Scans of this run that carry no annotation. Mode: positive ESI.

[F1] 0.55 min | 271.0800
134.060 : 176; 149.071 : 42; 150.055 : 181; 152.071 : 1000; 163.087 : 57; 166.074 : 48; 175.087 : 81; 176.095 : 239; 219.077 : 199; 227.086 : 234; 237.087 : 116

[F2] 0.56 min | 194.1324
107.049 : 28; 135.044 : 280; 152.119 : 11; 176.119 : 100; 188.925 : 22; 194.129 : 1000

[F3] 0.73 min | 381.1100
147.033 : 116; 165.044 : 32; 173.049 : 63; 191.059 : 465; 209.070 : 78; 219.019 : 31; 233.070 : 101; 335.101 : 1000

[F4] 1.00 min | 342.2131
89.060 : 129; 135.102 : 1000; 147.045 : 95; 190.058 : 58; 342.211 : 185

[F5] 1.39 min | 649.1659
98.975 : 304; 107.049 : 321; 116.986 : 42; 158.997 : 1000; 177.007 : 391; 215.022 : 73; 219.018 : 270; 233.034 : 311; 237.026 : 32; 251.044 : 44; 275.044 : 366; 307.069 : 38; 335.065 : 395; 353.076 : 432; 441.108 : 154; 483.115 : 184; 497.113 : 35

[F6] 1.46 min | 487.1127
84.960 : 73; 98.975 : 61; 107.049 : 1000; 116.986 : 49; 132.981 : 35; 143.002 : 43; 150.991 : 44; 158.997 : 48; 160.976 : 72; 161.012 : 47; 170.997 : 94; 174.992 : 114; 175.027 : 35; 177.007 : 33; 178.986 : 62; 181.017 : 54; 189.007 : 71; 191.023 : 41; 193.002 : 250; 201.007 : 108; 205.002 : 31; 217.002 : 52; 219.018 : 568; 237.028 : 306; 239.023 : 75; 247.013 : 77; 259.013 : 37; 265.024 : 42; 277.023 : 601; 295.034 : 536; 307.049 : 33; 383.065 : 619; 395.103 : 37; 441.106 : 94

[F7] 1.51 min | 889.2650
107.049 : 242; 170.997 : 55; 174.992 : 46; 193.002 : 122; 201.007 : 54; 219.018 : 317; 237.028 : 142; 239.024 : 47; 277.023 : 400; 295.033 : 393; 381.070 : 47; 383.065 : 1000; 441.109 : 143; 459.080 : 90; 487.110 : 97

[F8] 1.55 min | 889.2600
107.049 : 260; 170.996 : 62; 174.991 : 65; 193.002 : 134; 201.006 : 48; 217.001 : 45; 219.018 : 278; 237.028 : 132; 239.023 : 54; 277.023 : 470; 295.033 : 392; 381.071 : 50; 383.065 : 1000; 441.108 : 161; 459.081 : 110; 487.115 : 113

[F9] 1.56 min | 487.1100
84.960 : 96; 98.976 : 81; 107.049 : 1000; 116.986 : 39; 143.002 : 57; 150.991 : 42; 158.997 : 48; 160.976 : 63; 161.012 : 42; 170.996 : 105; 174.991 : 128; 175.028 : 39; 178.986 : 73; 189.007 : 64; 193.002 : 288; 201.007 : 92; 205.002 : 53; 217.002 : 59; 219.018 : 593; 237.028 : 338; 239.022 : 77; 247.014 : 85; 259.014 : 46; 265.024 : 45; 277.023 : 642; 295.033 : 575; 307.048 : 47; 383.065 : 637; 395.101 : 49; 441.109 : 72

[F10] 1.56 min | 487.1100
84.960 : 83; 98.975 : 49; 107.049 : 1000; 132.981 : 40; 143.002 : 38; 150.992 : 57; 158.997 : 44; 160.976 : 64; 161.012 : 38; 163.007 : 35; 170.997 : 115; 174.992 : 106; 175.028 : 35; 177.007 : 38; 178.986 : 63; 181.017 : 54; 186.991 : 37; 189.008 : 73; 191.023 : 41; 193.002 : 276; 201.007 : 88; 217.002 : 57; 219.018 : 597; 237.028 : 369; 239.023 : 73; 247.011 : 69; 259.013 : 39; 265.023 : 44; 277.023 : 597; 295.034 : 576; 307.048 : 49; 383.065 : 606; 441.110 : 82

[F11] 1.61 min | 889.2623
107.049 : 221; 170.996 : 53; 174.991 : 76; 193.002 : 144; 219.018 : 264; 237.028 : 130; 239.022 : 44; 247.012 : 39; 277.023 : 396; 295.034 : 372; 383.065 : 1000; 441.109 : 134; 459.080 : 94; 487.110 : 114

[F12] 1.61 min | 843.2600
107.049 : 302; 111.986 : 35; 172.796 : 34; 174.992 : 50; 193.002 : 193; 201.007 : 68; 219.017 : 302; 237.028 : 78; 277.022 : 328; 281.034 : 50; 295.034 : 499; 383.065 : 1000; 387.045 : 35; 459.080 : 196; 491.260 : 42; 520.668 : 40

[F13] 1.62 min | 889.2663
107.049 : 227; 174.992 : 32; 193.002 : 131; 219.018 : 296; 237.029 : 106; 239.023 : 30; 247.014 : 36; 277.022 : 387; 295.033 : 376; 383.065 : 1000; 441.110 : 141; 459.083 : 120; 487.113 : 87

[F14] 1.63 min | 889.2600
107.049 : 250; 193.002 : 138; 203.232 : 33; 219.018 : 340; 237.028 : 152; 239.022 : 35; 277.023 : 397; 295.034 : 388; 296.090 : 38; 383.066 : 1000; 387.881 : 40; 441.108 : 79; 459.080 : 78; 487.115 : 78; 727.612 : 45; 778.715 : 39

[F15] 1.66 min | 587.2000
82.039 : 39; 86.083 : 44; 90.934 : 43; 90.987 : 40; 107.049 : 684; 145.906 : 41; 157.047 : 52; 203.053 : 482; 319.100 : 1000; 347.095 : 346; 413.832 : 46; 587.196 : 557

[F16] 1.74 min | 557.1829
107.049 : 588; 137.060 : 40; 157.047 : 257; 173.042 : 304; 289.089 : 1000; 557.184 : 529

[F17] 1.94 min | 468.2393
102.037 : 81; 103.039 : 41; 120.048 : 31; 126.055 : 51; 131.064 : 88; 132.048 : 41; 149.075 : 400; 154.086 : 33; 180.066 : 134; 216.087 : 31; 261.127 : 32; 293.117 : 1000; 308.109 : 31; 405.169 : 327; 422.143 : 88

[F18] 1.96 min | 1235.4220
107.049 : 343; 245.063 : 692; 361.111 : 713; 629.207 : 1000; 872.078 : 31

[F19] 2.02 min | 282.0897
108.044 : 173; 109.048 : 138; 122.071 : 24; 124.087 : 335; 125.091 : 308; 158.007 : 194; 159.011 : 205; 205.046 : 26; 206.039 : 542; 207.043 : 566; 214.117 : 97; 282.090 : 1000

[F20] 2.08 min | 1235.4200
107.049 : 428; 108.052 : 33; 245.063 : 724; 361.111 : 1000; 629.206 : 775

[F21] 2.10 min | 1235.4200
107.049 : 358; 245.063 : 724; 361.111 : 1000; 629.206 : 706

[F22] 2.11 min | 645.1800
107.049 : 386; 111.973 : 49; 117.875 : 50; 158.997 : 61; 173.013 : 112; 201.006 : 70; 219.018 : 66; 233.034 : 114; 257.033 : 99; 275.044 : 63; 279.050 : 54; 317.054 : 64; 377.082 : 410; 551.302 : 59; 645.180 : 1000

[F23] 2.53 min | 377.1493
137.060 : 80; 147.044 : 57; 151.039 : 200; 179.071 : 107; 186.102 : 117; 214.098 : 81; 229.099 : 91; 239.082 : 64; 244.096 : 229; 257.104 : 1000; 282.088 : 136; 300.097 : 72; 317.115 : 43; 359.151 : 65; 360.120 : 216; 377.150 : 117

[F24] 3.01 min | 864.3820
351.143 : 140; 683.340 : 150; 685.356 : 1000; 804.359 : 85; 864.381 : 298

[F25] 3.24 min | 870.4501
85.029 : 42; 111.080 : 351; 114.055 : 43; 132.066 : 660; 139.076 : 87; 144.921 : 45; 150.076 : 1000; 189.128 : 71; 214.888 : 42; 369.212 : 51; 481.298 : 204; 499.305 : 71

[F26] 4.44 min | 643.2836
195.033 : 121; 197.048 : 45; 213.044 : 334; 215.060 : 139; 223.066 : 40; 239.059 : 37; 241.075 : 173; 265.074 : 84; 269.069 : 44; 283.086 : 176; 343.121 : 38; 361.133 : 33; 399.186 : 79; 415.182 : 43; 431.176 : 116; 459.207 : 39; 519.233 : 96; 537.250 : 31; 583.259 : 474; 597.274 : 1000; 601.270 : 296; 615.285 : 392

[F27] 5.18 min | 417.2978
81.977 : 8; 82.868 : 9; 86.096 : 11; 119.101 : 8; 126.971 : 8; 133.065 : 184; 134.068 : 102; 251.128 : 9; 252.132 : 19; 345.354 : 10; 350.791 : 9; 417.298 : 1000

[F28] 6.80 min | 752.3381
81.070 : 47; 91.058 : 103; 93.070 : 31; 111.117 : 198; 129.127 : 122; 149.045 : 103; 163.079 : 189; 167.056 : 247; 219.087 : 109; 239.096 : 88; 281.050 : 105; 283.030 : 81; 299.062 : 1000; 344.976 : 127; 359.028 : 93; 415.035 : 162; 503.110 : 75; 595.474 : 260

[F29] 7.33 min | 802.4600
93.037 : 36; 111.117 : 164; 145.068 : 47; 163.079 : 450; 219.087 : 662; 285.011 : 36; 293.106 : 30; 441.143 : 1000

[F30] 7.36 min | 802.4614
111.117 : 228; 145.068 : 106; 163.079 : 517; 167.056 : 59; 219.087 : 788; 441.143 : 1000

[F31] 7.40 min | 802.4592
111.117 : 154; 146.981 : 41; 163.079 : 349; 219.087 : 556; 355.072 : 45; 441.143 : 1000; 441.205 : 34; 525.776 : 31

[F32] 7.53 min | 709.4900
81.070 : 62; 108.099 : 49; 134.982 : 765; 383.141 : 116; 384.143 : 100; 439.204 : 199; 440.207 : 355; 455.023 : 54; 495.267 : 389; 496.268 : 702; 547.735 : 54; 552.333 : 498; 575.498 : 110; 597.484 : 1000; 607.390 : 102; 608.397 : 771; 664.460 : 589

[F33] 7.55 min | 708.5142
134.982 : 86; 327.077 : 155; 383.141 : 401; 439.204 : 636; 495.266 : 1000; 551.329 : 561; 596.474 : 78; 607.392 : 707; 663.455 : 558

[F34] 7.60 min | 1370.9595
205.925 : 45; 383.141 : 169; 384.141 : 48; 439.203 : 527; 440.206 : 202; 495.266 : 1000; 496.269 : 488; 551.329 : 479; 552.331 : 295; 607.392 : 606; 608.396 : 384; 663.453 : 659; 664.458 : 705; 780.469 : 42

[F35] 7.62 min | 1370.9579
85.003 : 41; 306.265 : 41; 383.142 : 256; 439.205 : 587; 453.148 : 51; 488.679 : 49; 495.265 : 1000; 551.329 : 517; 573.478 : 49; 607.389 : 525; 663.454 : 521; 764.230 : 52; 817.120 : 50

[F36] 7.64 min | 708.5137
134.982 : 83; 327.078 : 153; 383.141 : 340; 439.203 : 542; 495.266 : 1000; 551.329 : 516; 596.474 : 102; 607.392 : 639; 663.455 : 423

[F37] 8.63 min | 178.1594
88.022 : 188; 90.948 : 32; 91.054 : 224; 100.039 : 34; 110.129 : 35; 113.964 : 61; 119.049 : 693; 131.974 : 62; 136.075 : 38; 147.106 : 33; 154.942 : 80; 172.954 : 249; 178.159 : 1000

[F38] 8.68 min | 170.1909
88.968 : 36; 93.058 : 34; 128.951 : 257; 128.971 : 37; 141.893 : 33; 146.961 : 190; 146.982 : 41; 170.190 : 1000

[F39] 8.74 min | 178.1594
88.022 : 118; 91.054 : 173; 113.964 : 24; 119.049 : 429; 131.974 : 118; 136.076 : 27; 149.985 : 32; 154.942 : 37; 172.953 : 178; 178.159 : 1000

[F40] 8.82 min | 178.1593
88.022 : 54; 90.948 : 11; 91.054 : 69; 109.923 : 10; 115.980 : 10; 119.049 : 135; 121.158 : 11; 131.974 : 62; 136.076 : 16; 143.932 : 10; 149.120 : 11; 149.984 : 15; 154.202 : 15; 154.942 : 15; 172.953 : 84; 178.159 : 1000

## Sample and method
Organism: Cucumis melo
Acquired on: Q Exactive
Root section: mitad
Extract: methanol
Treatment: untreated seeds (control)
Material: radicle section (root)
Time: 5 days after seed treatment
Dataset: Roots metabolome analysis bacteria
Accession: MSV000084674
